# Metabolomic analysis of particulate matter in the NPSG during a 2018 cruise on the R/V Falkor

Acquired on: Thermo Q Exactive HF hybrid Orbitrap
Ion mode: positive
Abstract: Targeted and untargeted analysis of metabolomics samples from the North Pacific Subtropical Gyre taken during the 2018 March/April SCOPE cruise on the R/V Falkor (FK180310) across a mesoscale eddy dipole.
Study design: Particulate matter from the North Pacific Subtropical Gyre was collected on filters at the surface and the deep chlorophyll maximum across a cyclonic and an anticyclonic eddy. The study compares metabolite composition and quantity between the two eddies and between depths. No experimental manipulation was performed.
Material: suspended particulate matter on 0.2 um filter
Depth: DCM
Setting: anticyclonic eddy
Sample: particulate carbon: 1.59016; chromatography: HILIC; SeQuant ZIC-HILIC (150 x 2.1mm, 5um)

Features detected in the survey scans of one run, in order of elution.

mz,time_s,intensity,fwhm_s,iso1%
131.053,599,5.3e4,9,-
300.181,599,4.2e4,11,-
131.118,599,1.3e5,196,-
180.102,599,9.9e4,347,-
143.067,599,9.6e4,62,-
271.154,599,9.2e4,378,-
420.259,599,7.5e4,194,-
292.139,599,6.8e4,90,-
313.143,599,5.1e4,24,-
167.118,599,4.3e4,9,-
268.155,599,4.2e4,7,-
142.002,599,4.2e4,12,-
154.086,600,1.1e5,397,-
282.119,600,9.9e4,16,-
85.029,600,7.3e4,15,-
253.180,600,5.9e4,35,-
179.143,600,5.6e4,50,-
231.123,600,5.5e4,38,-
140.107,600,5.3e4,22,-
337.153,600,4.5e4,10,-
373.094,600,4.5e4,17,-
273.133,601,6.2e4,24,-
294.155,601,4.5e4,25,-
244.155,602,9.9e4,111,-
241.107,602,7.4e4,98,-
187.144,602,5.6e4,40,-
122.072,603,5.1e4,20,-
133.061,604,9.1e4,18,-
148.106,604,7.7e4,102,-
97.029,604,5.6e4,12,-
106.066,604,4.5e4,32,-
378.249,604,4.1e4,38,-
304.175,605,1.6e5,218,-
376.233,605,1.1e5,197,-
365.106,605,1.0e5,13,-
371.187,605,9.2e4,11,-
377.146,605,8.2e4,13,-
285.030,605,7.0e4,70,-
242.139,605,6.6e4,204,-
226.144,605,6.2e4,41,-
408.259,605,5.1e4,34,-
151.070,605,4.9e4,7,-
325.113,605,4.7e4,7,-
365.093,606,1.7e5,13,-
377.133,606,1.6e5,13,-
95.050,606,9.1e4,38,-
334.222,606,7.5e4,195,-
241.155,606,6.8e4,196,-
382.244,606,6.8e4,194,-
368.228,606,6.5e4,60,-
127.039,606,6.4e4,15,-
85.065,606,5.5e4,201,-
390.212,606,5.3e4,77,-
280.176,606,5.2e4,26,-
422.238,606,5.1e4,17,-
376.197,606,5.1e4,4,-
391.284,606,5.0e4,11,-
222.149,606,4.5e4,21,-
308.207,606,4.5e4,10,-
202.180,607,2.3e5,360,-
146.081,607,1.2e5,199,-
125.108,607,1.1e5,637,-
186.113,607,1.0e5,230,-
169.134,607,1.0e5,204,-
217.107,607,9.7e4,209,-
145.050,607,6.0e4,16,-
88.040,607,5.0e4,9,-
333.129,607,4.6e4,6,-
335.189,607,4.6e4,11,-
266.106,607,4.6e4,9,-
167.143,607,4.4e4,11,-
354.940,607,4.1e4,15,-
322.186,608,1.7e5,198,-
292.175,608,1.6e5,200,-
380.228,608,1.5e5,106,-
216.123,608,1.5e5,18,-
274.165,608,1.2e5,218,-
255.159,608,1.2e5,286,-
264.144,608,1.0e5,200,-
232.155,608,9.0e4,378,-
182.045,608,8.7e4,78,-
215.092,608,8.2e4,206,-
436.254,608,6.8e4,81,-
341.196,608,6.2e4,294,-
410.239,608,5.4e4,9,-
304.212,608,5.3e4,38,-
390.249,608,5.3e4,26,-
290.269,608,5.3e4,10,-
310.186,608,5.0e4,24,-
313.165,608,4.6e4,6,-
261.134,608,4.4e4,26,-
243.159,608,4.0e4,8,-
125.082,609,1.3e5,534,-
184.170,609,1.2e5,211,-
297.170,609,6.2e4,48,-
315.180,609,4.9e4,23,-
450.270,609,4.2e4,8,-
246.134,609,6.8e4,203,-
346.186,609,4.5e4,20,-
87.045,612,9.5e4,15,-
153.127,613,7.1e4,27,-
115.958,613,5.4e4,16,-
149.060,613,5.2e4,84,-
248.095,613,5.0e4,5,-
86.061,614,1.7e5,34,-
299.149,614,5.5e4,53,-
152.082,614,4.0e4,5,-
105.045,614,3.9e4,5,-
84.081,615,4.4e4,4,-
249.185,615,4.2e4,7,-
272.186,616,4.7e4,15,-
396.037,616,4.5e4,21,-
113.071,616,3.7e4,12,-
123.007,617,6.0e4,96,-
228.160,617,5.8e4,124,-
330.191,617,5.4e4,26,-
153.102,617,4.8e4,5,-
154.005,617,4.5e4,11,-
94.547,618,2.3e5,18,-
332.170,618,5.8e4,80,-
115.557,618,5.7e4,19,-
418.244,618,5.3e4,43,-
189.076,618,4.8e4,10,-
141.014,618,4.5e4,13,-
167.049,618,4.2e4,6,-
86.072,619,3.9e4,16,-
60.058,619,8.1e4,15,-
172.116,619,6.3e4,23,-
434.239,619,4.7e4,7,-
165.128,620,6.3e4,199,-
357.099,620,6.0e4,47,-
103.087,620,5.6e4,16,-
192.138,620,5.2e4,51,-
207.102,620,4.7e4,14,-
280.176,620,4.5e4,25,-
191.107,621,5.0e4,10,-
273.170,621,4.1e4,13,-
290.160,622,2.4e5,437,-
118.062,622,1.3e5,11,-
88.040,622,7.5e4,26,-
160.097,622,6.4e4,118,-
143.070,622,5.4e4,62,-
247.167,622,4.4e4,10,-
139.087,622,4.3e4,17,-
131.082,622,4.2e4,5,-
167.118,622,4.0e4,12,-
94.546,623,2.5e5,12,-
239.139,623,1.8e5,409,-
180.062,623,1.2e5,14,-
174.113,623,9.8e4,201,-
316.176,623,7.6e4,202,-
350.181,623,6.3e4,66,-
382.130,623,5.4e4,15,-
185.154,623,5.3e4,72,-
290.269,623,5.3e4,23,-
337.205,623,5.1e4,6,-
438.270,623,4.7e4,10,-
391.284,623,4.3e4,15,-
318.155,623,3.8e4,8,-
438.998,623,3.7e4,7,-
106.050,624,8.1e4,17,-
147.117,624,6.3e4,201,-
259.008,624,5.3e4,45,-
140.107,624,5.1e4,32,-
168.102,625,8.7e4,318,-
145.061,625,7.9e4,13,-
107.050,625,4.4e4,11,-
76.040,626,1.3e5,14,-
117.103,626,4.8e4,21,-
126.092,626,4.0e4,44,-
60.058,627,7.6e4,5,-
138.055,627,6.2e4,111,-
279.159,627,5.0e4,11,-
275.149,627,4.6e4,17,-
181.122,628,1.9e5,516,-
313.144,628,5.1e4,15,-
285.133,628,3.8e4,5,-
266.160,628,5.6e4,101,-
203.092,628,4.6e4,5,-
249.185,630,5.7e4,8,-
172.116,630,4.9e4,7,-
258.170,630,4.2e4,10,-
222.149,631,4.6e4,4,-
391.284,631,4.4e4,5,-
319.195,631,3.6e4,7,-
181.170,632,1.4e5,431,-
348.071,632,6.2e4,24,-
464.993,632,5.3e4,15,-
244.118,632,4.4e4,16,-
496.917,632,3.5e4,5,-
153.127,633,5.0e4,16,-
223.987,633,4.3e4,14,-
185.026,634,5.6e4,32,-
142.002,634,4.7e4,5,-
313.165,634,4.0e4,6,-
271.190,634,3.7e4,8,-
297.170,635,5.2e4,16,-
143.082,635,4.4e4,20,-
175.072,636,8.6e4,17,-
60.058,636,7.8e4,6,-
140.082,636,5.3e4,37,-
244.191,636,4.5e4,54,-
106.066,636,4.3e4,9,-
251.164,637,4.5e4,25,-
243.159,637,4.1e4,13,-
88.113,638,1.6e5,700,-
416.052,638,5.2e4,27,-
96.958,638,4.9e4,41,-
157.170,638,4.4e4,6,-
190.050,638,3.8e4,15,-
166.086,640,1.1e5,356,-
320.170,640,7.6e4,197,-
86.072,640,7.3e4,18,-
113.071,640,7.0e4,41,-
225.123,640,5.5e4,106,-
275.149,640,5.1e4,4,-
131.082,640,5.0e4,16,-
87.056,640,4.9e4,11,-
273.170,640,4.6e4,6,-
231.123,641,5.0e4,63,-
249.185,641,4.3e4,6,-
259.118,641,3.5e4,8,-
151.087,642,1.0e5,374,-
171.959,642,9.9e4,194,-
130.967,642,5.0e4,21,-
226.144,642,5.0e4,49,-
152.082,642,4.4e4,9,-
117.103,642,4.1e4,15,-
140.015,642,3.5e4,4,-
126.041,643,1.6e5,198,-
176.103,643,1.3e5,13,-
159.077,643,1.0e5,14,-
95.050,643,9.5e4,30,-
290.196,643,9.1e4,203,-
316.212,643,7.3e4,312,-
406.244,643,6.4e4,89,-
196.097,643,6.3e4,207,-
360.202,643,5.5e4,193,-
143.055,643,5.3e4,20,-
318.155,643,4.3e4,21,-
271.190,643,4.3e4,5,-
156.102,646,8.4e4,209,-
83.050,646,5.2e4,194,-
335.189,646,5.1e4,35,-
308.207,646,4.0e4,13,-
115.095,646,3.8e4,9,-
252.083,647,2.0e5,15,-
212.128,647,1.2e5,336,-
140.067,647,6.3e4,128,-
142.123,647,5.3e4,82,-
222.149,647,4.8e4,11,-
418.244,647,4.5e4,7,-
289.165,647,3.8e4,5,-
102.055,648,1.8e5,15,-
112.062,648,5.8e4,26,-
171.077,648,4.6e4,12,-
112.051,648,4.5e4,20,-
184.057,648,4.1e4,7,-
184.105,648,4.1e4,8,-
119.069,648,3.9e4,10,-
64.017,649,1.5e5,195,-
292.063,649,7.1e4,12,-
382.130,649,5.8e4,47,-
233.039,649,5.1e4,6,-
211.056,650,1.4e5,15,-
60.058,650,8.1e4,8,-
464.993,650,4.6e4,15,-
346.186,650,3.9e4,5,-
183.113,650,3.4e4,8,-
227.034,651,5.8e4,12,-
95.050,652,8.4e4,9,-
390.249,652,4.6e4,47,-
154.005,654,5.2e4,75,-
325.202,654,4.8e4,42,-
191.107,654,4.7e4,36,-
203.103,654,4.4e4,5,-
207.102,654,3.9e4,13,-
123.092,656,7.2e4,290,-
304.212,656,4.4e4,8,-
295.190,656,4.3e4,10,-
372.190,657,1.8e5,13,-
418.244,657,4.0e4,5,-
678.996,657,3.7e4,5,-
418.160,658,1.7e5,14,-
222.058,658,9.7e4,194,-
141.014,658,5.6e4,13,-
434.137,658,5.3e4,5,-
131.082,658,4.7e4,25,-
152.082,658,4.5e4,11,-
287.149,658,4.4e4,21,-
271.190,658,3.6e4,6,-
60.058,659,8.9e4,20,-
106.066,659,5.3e4,17,-
142.002,659,3.5e4,7,-
253.180,660,5.7e4,55,-
223.987,660,5.3e4,27,-
251.164,660,4.5e4,15,-
218.103,660,3.6e4,13,-
162.076,661,5.2e4,10,-
286.165,661,4.5e4,24,-
259.118,661,3.8e4,11,-
94.546,662,2.5e5,24,-
198.149,662,7.3e4,214,-
101.985,662,7.0e4,197,-
222.149,662,5.3e4,18,-
107.050,662,3.6e4,5,-
88.040,663,5.4e4,42,-
134.045,664,1.6e5,17,-
276.181,664,1.2e5,197,-
350.181,664,6.2e4,40,-
184.181,664,4.5e4,27,-
232.118,664,3.9e4,7,-
192.102,665,6.8e4,175,-
275.149,665,4.9e4,31,-
335.189,665,4.6e4,43,-
327.180,665,4.5e4,15,-
140.015,665,4.1e4,31,-
285.133,665,4.1e4,15,-
308.207,665,4.0e4,10,-
368.098,666,8.8e4,87,-
413.987,666,5.4e4,35,-
212.212,666,5.3e4,123,-
140.082,666,5.0e4,23,-
190.050,666,4.4e4,27,-
337.205,667,4.3e4,15,-
202.041,667,4.3e4,12,-
450.270,667,3.9e4,15,-
139.087,668,3.8e4,5,-
105.045,668,3.3e4,5,-
157.170,668,3.7e4,7,-
247.961,669,4.1e4,13,-
243.159,669,3.5e4,6,-
93.070,670,1.2e5,537,-
95.050,671,8.1e4,11,-
127.098,671,4.4e4,12,-
216.123,671,4.3e4,16,-
184.073,672,1.2e5,25,-
411.989,672,1.2e5,70,-
142.002,673,4.0e4,13,-
198.040,675,2.4e5,93,-
352.981,675,4.5e4,16,-
127.112,675,4.2e4,15,-
397.972,675,4.0e4,12,-
188.092,675,3.7e4,5,-
434.275,675,3.4e4,9,-
143.082,676,4.9e4,17,-
165.064,677,1.1e5,22,-
299.185,677,3.4e4,8,-
378.249,678,4.6e4,30,-
354.940,678,4.4e4,18,-
236.113,678,6.3e4,15,-
249.185,678,4.3e4,15,-
227.201,678,3.8e4,5,-
100.087,679,4.7e4,14,-
327.180,679,4.6e4,17,-
230.175,679,4.3e4,12,-
243.159,679,4.0e4,9,-
139.087,680,4.4e4,13,-
84.081,680,4.1e4,17,-
278.211,680,3.3e4,9,-
94.546,681,2.3e5,15,-
272.970,681,6.4e4,165,-
172.116,681,4.0e4,9,-
264.181,681,4.0e4,12,-
271.117,681,3.4e4,5,-
418.244,682,5.6e4,113,-
295.191,682,4.5e4,19,-
120.973,682,4.1e4,21,-
413.987,682,3.8e4,9,-
287.149,683,5.0e4,7,-
297.049,683,4.3e4,22,-
274.201,683,4.2e4,40,-
222.149,684,5.6e4,12,-
450.270,684,3.5e4,6,-
95.050,686,7.8e4,11,-
115.095,686,4.0e4,12,-
226.144,687,5.5e4,59,-
143.070,687,4.5e4,25,-
94.547,688,1.6e5,8,-
184.105,688,4.7e4,22,-
118.035,688,8.2e4,129,-
261.134,688,5.3e4,74,-
152.082,688,5.0e4,25,-
167.143,688,4.7e4,27,-
207.102,688,4.5e4,39,-
113.071,688,4.1e4,21,-
130.050,688,4.0e4,10,-
96.089,688,3.7e4,11,-
378.249,688,3.7e4,9,-
190.957,689,4.9e4,39,-
141.014,689,4.7e4,43,-
300.181,689,4.3e4,24,-
223.987,689,3.9e4,7,-
115.557,689,3.6e4,9,-
227.082,690,1.5e5,14,-
346.186,690,4.2e4,8,-
318.155,690,3.9e4,6,-
203.092,691,3.5e4,5,-
95.050,692,8.4e4,38,-
112.051,692,5.9e4,36,-
